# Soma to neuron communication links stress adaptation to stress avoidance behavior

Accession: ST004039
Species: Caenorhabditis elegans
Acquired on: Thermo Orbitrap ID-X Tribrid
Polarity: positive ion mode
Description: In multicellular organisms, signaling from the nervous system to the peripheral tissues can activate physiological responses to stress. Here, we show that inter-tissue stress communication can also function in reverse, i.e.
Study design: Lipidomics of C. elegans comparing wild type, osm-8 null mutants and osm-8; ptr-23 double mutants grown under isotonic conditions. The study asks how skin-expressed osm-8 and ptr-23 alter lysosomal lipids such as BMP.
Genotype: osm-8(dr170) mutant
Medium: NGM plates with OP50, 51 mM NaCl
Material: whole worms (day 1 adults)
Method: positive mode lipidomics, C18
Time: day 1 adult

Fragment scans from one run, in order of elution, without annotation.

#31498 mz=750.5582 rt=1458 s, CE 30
88.112[100]  129.397[3]  178.655[2]  252.533[2]  441.663[2]  731.463[2]

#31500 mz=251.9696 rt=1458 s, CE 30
53.592[19]  102.128[100]  114.808[20]  128.545[18]

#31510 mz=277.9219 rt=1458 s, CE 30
51.018[26]  107.967[100]  146.155[25]  215.856[21]

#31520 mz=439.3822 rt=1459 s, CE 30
89.060[100]  126.803[88]  160.987[96]  295.559[83]

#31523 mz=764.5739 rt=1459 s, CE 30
99.910[2]  102.128[100]  122.310[3]  122.660[3]  187.310[3]  196.696[3]
316.687[3]  390.619[2]

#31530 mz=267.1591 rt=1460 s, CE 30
54.880[100]  149.786[77]

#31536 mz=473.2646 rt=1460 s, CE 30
59.060[100]  136.080[21]  253.283[25]  357.703[22]

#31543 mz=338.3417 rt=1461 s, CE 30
83.420[31]  158.218[28]  256.265[41]  300.332[32]  338.343[100]

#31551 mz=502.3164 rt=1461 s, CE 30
53.495[29]  61.431[29]  64.428[30]  86.717[29]  88.112[100]  179.860[34]

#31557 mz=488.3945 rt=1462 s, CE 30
116.867[100]  134.083[90]  177.885[97]  262.044[93]

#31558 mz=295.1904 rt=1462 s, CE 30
52.560[100]  71.357[87]  117.505[81]  122.222[94]  158.272[99]  240.585[85]
253.263[92]

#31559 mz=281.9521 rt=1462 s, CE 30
78.025[34]  104.993[100]  125.053[37]  158.893[41]  226.179[33]

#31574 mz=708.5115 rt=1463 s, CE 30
263.311[26]  495.267[76]  551.330[100]  607.391[84]  668.662[28]

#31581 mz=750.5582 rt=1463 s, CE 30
88.112[100]  544.062[2]  585.391[3]  705.269[2]

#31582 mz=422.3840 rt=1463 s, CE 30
57.280[79]  68.882[92]  76.490[91]  98.340[100]  110.772[84]  124.325[83]

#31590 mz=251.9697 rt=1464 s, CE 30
57.568[16]  59.092[18]  102.128[100]  117.019[20]  150.682[18]

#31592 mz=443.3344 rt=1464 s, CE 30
141.150[14]  163.842[16]  207.924[15]  414.038[18]  443.335[100]

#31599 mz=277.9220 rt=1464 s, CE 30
69.925[19]  107.967[100]  113.050[19]  114.110[20]  146.154[33]  255.840[21]

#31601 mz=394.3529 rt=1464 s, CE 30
104.108[90]  258.993[99]  309.670[83]  310.289[100]  325.996[90]

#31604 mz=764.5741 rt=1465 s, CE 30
102.128[100]  276.237[3]

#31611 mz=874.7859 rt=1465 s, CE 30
108.963[77]  329.383[79]  373.742[77]  438.433[85]  598.022[100]  796.292[92]

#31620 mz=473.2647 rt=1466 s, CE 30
59.060[100]  80.041[28]  134.843[25]  241.052[25]

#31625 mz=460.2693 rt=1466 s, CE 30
102.126[13]  119.086[56]  159.065[100]  272.935[15]  331.035[14]  383.317[76]
396.742[16]

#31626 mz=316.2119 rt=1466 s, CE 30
50.920[90]  57.435[94]  163.111[100]

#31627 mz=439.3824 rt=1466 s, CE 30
89.059[97]  133.086[100]  159.140[63]  218.800[68]

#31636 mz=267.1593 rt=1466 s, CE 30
107.966[98]  118.023[91]  202.049[95]  240.253[100]

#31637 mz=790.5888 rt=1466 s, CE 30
89.060[91]  120.163[48]  133.086[100]  375.318[47]

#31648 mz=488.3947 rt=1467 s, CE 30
88.317[91]  88.801[100]  91.221[80]  286.994[90]

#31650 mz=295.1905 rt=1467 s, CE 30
77.533[84]  82.215[91]  85.703[82]  191.565[99]  260.470[100]

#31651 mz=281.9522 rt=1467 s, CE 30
76.069[36]  104.992[100]  201.846[40]

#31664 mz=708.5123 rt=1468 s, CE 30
220.877[23]  294.270[25]  343.228[24]  495.267[100]  551.329[76]  607.389[69]

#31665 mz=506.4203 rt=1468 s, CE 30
59.286[45]  63.337[41]  68.702[41]  70.875[40]  88.112[100]  99.450[45]
442.505[48]

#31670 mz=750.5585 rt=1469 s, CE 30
83.988[2]  88.112[100]  111.053[2]  150.877[2]  153.970[2]  330.312[2]
520.943[2]  706.299[2]

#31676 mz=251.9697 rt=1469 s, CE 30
52.116[15]  67.808[16]  70.840[13]  78.022[17]  80.153[17]  102.128[100]
134.487[14]

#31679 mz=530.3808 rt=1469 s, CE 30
56.301[92]  67.841[100]  225.394[96]  371.199[90]

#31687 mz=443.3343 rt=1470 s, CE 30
59.061[18]  75.983[16]  82.894[17]  443.336[100]

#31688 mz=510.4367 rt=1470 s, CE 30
96.128[100]  205.190[90]  330.379[95]  355.057[93]

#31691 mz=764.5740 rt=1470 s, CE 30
102.128[100]  111.996[3]  116.054[3]  207.045[3]  263.809[3]  351.298[3]
362.332[3]  670.599[3]

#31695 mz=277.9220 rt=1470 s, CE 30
80.269[23]  107.967[100]  146.155[29]  254.175[23]

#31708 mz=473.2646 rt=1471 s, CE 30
59.060[100]  62.624[17]  66.626[18]  400.062[20]
